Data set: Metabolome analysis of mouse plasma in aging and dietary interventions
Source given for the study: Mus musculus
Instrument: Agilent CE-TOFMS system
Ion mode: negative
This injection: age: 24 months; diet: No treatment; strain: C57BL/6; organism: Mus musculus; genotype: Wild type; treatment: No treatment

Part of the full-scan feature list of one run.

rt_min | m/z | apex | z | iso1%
1.51 | 120.426 | 4.3e3 | - | -
1.51 | 121.643 | 1.5e3 | - | -
1.52 | 58.945 | 4.6e3 | - | -
1.52 | 60.531 | 3.8e3 | - | -
1.52 | 120.919 | 2.4e3 | - | -
1.52 | 682.026 | 1.6e3 | - | -
1.53 | 121.848 | 1.4e3 | - | -
1.54 | 344.976 | 1.5e3 | - | -
1.55 | 120.356 | 4.8e3 | - | -
1.55 | 118.292 | 1.8e3 | - | -
1.56 | 120.600 | 3.4e3 | - | -
1.57 | 120.644 | 3.2e3 | - | -
1.57 | 120.721 | 3.0e3 | - | -
1.57 | 121.277 | 2.2e3 | - | -
1.58 | 58.637 | 3.8e3 | - | -
1.59 | 92.189 | 4.9e3 | - | -
1.59 | 194.988 | 3.2e3 | - | -
1.59 | 61.344 | 2.0e3 | - | -
1.61 | 118.021 | 1.7e3 | - | -
1.62 | 92.341 | 3.1e3 | - | -
1.62 | 61.240 | 2.1e3 | - | -
1.62 | 121.534 | 1.7e3 | - | -
1.62 | 62.066 | 1.4e3 | - | -
1.64 | 119.898 | 7.4e3 | - | -
1.64 | 60.464 | 4.2e3 | - | -
1.65 | 61.308 | 2.0e3 | - | -
1.65 | 121.945 | 1.3e3 | - | -
1.66 | 119.942 | 6.6e3 | - | -
1.66 | 60.831 | 2.8e3 | - | -
1.66 | 61.162 | 2.4e3 | - | -
1.68 | 60.762 | 3.0e3 | - | -
1.70 | 61.604 | 1.6e3 | - | -
1.71 | 60.890 | 2.5e3 | - | -
1.72 | 92.224 | 4.4e3 | - | -
1.72 | 92.313 | 3.4e3 | - | -
1.72 | 121.829 | 1.4e3 | - | -
1.73 | 61.249 | 2.3e3 | - | -
1.73 | 118.482 | 1.8e3 | - | -
1.74 | 118.526 | 1.9e3 | - | -
1.74 | 118.983 | 1.8e3 | - | -
1.75 | 119.968 | 6.6e3 | - | -
1.75 | 92.408 | 2.6e3 | - | -
1.75 | 61.317 | 2.1e3 | - | -
1.75 | 61.609 | 1.6e3 | - | -
1.76 | 106.025 | 2.1e3 | - | -
1.76 | 61.641 | 1.7e3 | - | -
1.77 | 58.967 | 4.6e3 | - | -
1.77 | 60.862 | 2.7e3 | - | -
1.77 | 118.387 | 1.9e3 | - | -
1.78 | 344.982 | 1.5e3 | - | -
1.78 | 141.014 | 1.3e3 | - | -
1.80 | 120.369 | 4.8e3 | - | -
1.81 | 58.851 | 4.2e3 | - | -
1.81 | 60.645 | 3.2e3 | - | -
1.83 | 92.162 | 5.6e3 | - | -
1.83 | 62.176 | 1.3e3 | - | -
1.83 | 61.938 | 1.3e3 | - | -
1.84 | 123.989 | 2.2e3 | - | -
1.84 | 92.632 | 1.5e3 | - | -
1.85 | 60.899 | 2.5e3 | - | -
1.86 | 59.949 | 7.2e3 | - | -
1.86 | 58.598 | 3.3e3 | - | -
1.86 | 194.988 | 2.8e3 | - | -
1.86 | 62.030 | 2.4e3 | - | -
1.86 | 77.022 | 1.8e3 | - | -
1.87 | 120.408 | 4.4e3 | - | -
1.87 | 118.501 | 1.9e3 | - | -
1.88 | 60.274 | 5.3e3 | - | -
1.90 | 72.996 | 1.6e3 | - | -
1.91 | 92.224 | 4.0e3 | - | -
1.91 | 61.755 | 1.6e3 | - | -
1.91 | 61.856 | 1.4e3 | - | -
1.92 | 61.824 | 1.4e3 | - | -
1.93 | 92.313 | 3.5e3 | - | -
1.93 | 92.441 | 2.4e3 | - | -
1.93 | 118.097 | 1.9e3 | - | -
1.93 | 62.066 | 1.4e3 | - | -
1.94 | 120.855 | 2.7e3 | - | -
1.94 | 121.842 | 1.4e3 | - | -
1.95 | 118.210 | 2.0e3 | - | -
1.95 | 61.728 | 1.5e3 | - | -
1.95 | 121.714 | 1.4e3 | - | -
1.95 | 62.131 | 1.3e3 | - | -
1.96 | 61.956 | 1.4e3 | - | -
1.97 | 294.981 | 2.2e3 | - | -
1.97 | 91.033 | 1.9e3 | - | -
1.97 | 61.536 | 1.7e3 | - | -
1.98 | 61.395 | 1.8e3 | - | -
2.00 | 118.627 | 1.7e3 | - | -
2.00 | 61.700 | 1.5e3 | - | -
2.01 | 60.409 | 4.4e3 | - | -
2.01 | 120.587 | 3.5e3 | - | -
2.01 | 60.672 | 3.2e3 | - | -
2.01 | 61.089 | 3.0e3 | - | -
2.01 | 294.987 | 2.1e3 | - | -
2.01 | 118.926 | 1.7e3 | - | -
2.03 | 60.509 | 3.8e3 | - | -
2.03 | 121.765 | 1.4e3 | - | -
2.05 | 123.993 | 2.2e3 | - | -
2.06 | 60.166 | 6.9e3 | - | -
